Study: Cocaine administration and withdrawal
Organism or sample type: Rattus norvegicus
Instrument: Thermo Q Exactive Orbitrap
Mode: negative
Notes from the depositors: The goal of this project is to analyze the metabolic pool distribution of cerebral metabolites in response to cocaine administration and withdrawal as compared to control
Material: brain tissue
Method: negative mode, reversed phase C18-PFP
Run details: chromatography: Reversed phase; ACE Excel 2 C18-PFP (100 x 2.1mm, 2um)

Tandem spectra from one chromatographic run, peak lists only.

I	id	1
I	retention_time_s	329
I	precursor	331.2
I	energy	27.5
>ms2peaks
313.3,100 287.3,35 314.2,27 331.3,6 233.1,5 288.4,2
END

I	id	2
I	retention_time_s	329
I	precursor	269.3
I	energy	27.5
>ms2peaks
269.3,100 251.3,24 252.3,3
END

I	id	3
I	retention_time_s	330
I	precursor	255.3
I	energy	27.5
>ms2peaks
255.2,100 237.3,19 111.1,3 239.3,3 236.2,3 226.3,2 120.8,2 251.7,2 179.0,2 222.2,2
193.0,2 238.2,1 195.2,1 225.2,1 210.1,1 140.8,1 155.0,1 184.1,1
END

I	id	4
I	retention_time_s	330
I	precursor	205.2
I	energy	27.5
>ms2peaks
205.1,100 189.1,5 190.1,2
END

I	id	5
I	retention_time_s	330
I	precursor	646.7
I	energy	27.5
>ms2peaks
390.4,100 616.7,89 365.4,64 614.6,37 364.3,35 617.7,33 391.4,28 615.7,27 627.6,22 406.4,22
263.2,21 598.6,20 366.4,18 628.6,16 347.4,12 599.6,9 392.5,8 237.2,7
END

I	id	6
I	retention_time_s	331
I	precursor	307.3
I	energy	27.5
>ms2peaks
289.2,100 290.2,27 287.3,9 263.4,4 307.1,4 247.3,3 271.3,3 261.5,2 107.1,2 137.1,1
250.3,1 233.3,1
END

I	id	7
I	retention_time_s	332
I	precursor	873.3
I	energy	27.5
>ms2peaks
741.7,100 726.7,31 796.5,23 724.6,11 737.6,9 725.7,8 752.6,6 711.4,5 797.6,4 795.8,4
811.5,4 751.5,3 810.1,3 407.3,3 810.8,2 812.4,2 798.8,2 513.4,2
END

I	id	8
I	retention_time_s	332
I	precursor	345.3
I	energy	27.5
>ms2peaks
313.4,100 314.3,13 331.3,3 327.3,3
END

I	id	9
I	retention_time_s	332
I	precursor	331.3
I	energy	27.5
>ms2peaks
313.3,100 314.3,14 331.3,3
END

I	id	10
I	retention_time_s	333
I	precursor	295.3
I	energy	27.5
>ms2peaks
277.2,100 295.2,29 278.3,26 237.2,16 168.9,11 251.2,9 266.1,9 259.5,8 250.1,6 275.2,6
253.4,6 280.1,6 211.2,5 189.0,5 141.0,5 293.3,4 181.3,3 126.9,3
END

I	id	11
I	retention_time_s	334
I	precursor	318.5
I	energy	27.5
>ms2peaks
298.5,100 297.5,14 299.4,12 285.4,4 303.1,4 288.9,4 301.4,3 263.4,3 231.0,3 287.3,2
286.4,2 274.2,1 304.1,1 318.6,1 259.0,1
END

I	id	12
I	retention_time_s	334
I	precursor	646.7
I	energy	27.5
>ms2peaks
390.4,100 616.7,81 365.5,57 364.5,31 614.6,30 391.4,28 617.7,28 406.4,21 615.7,19 263.3,17
366.4,15 627.6,15 347.4,12 598.7,12 628.6,11 237.3,7 629.7,6 392.5,6
END
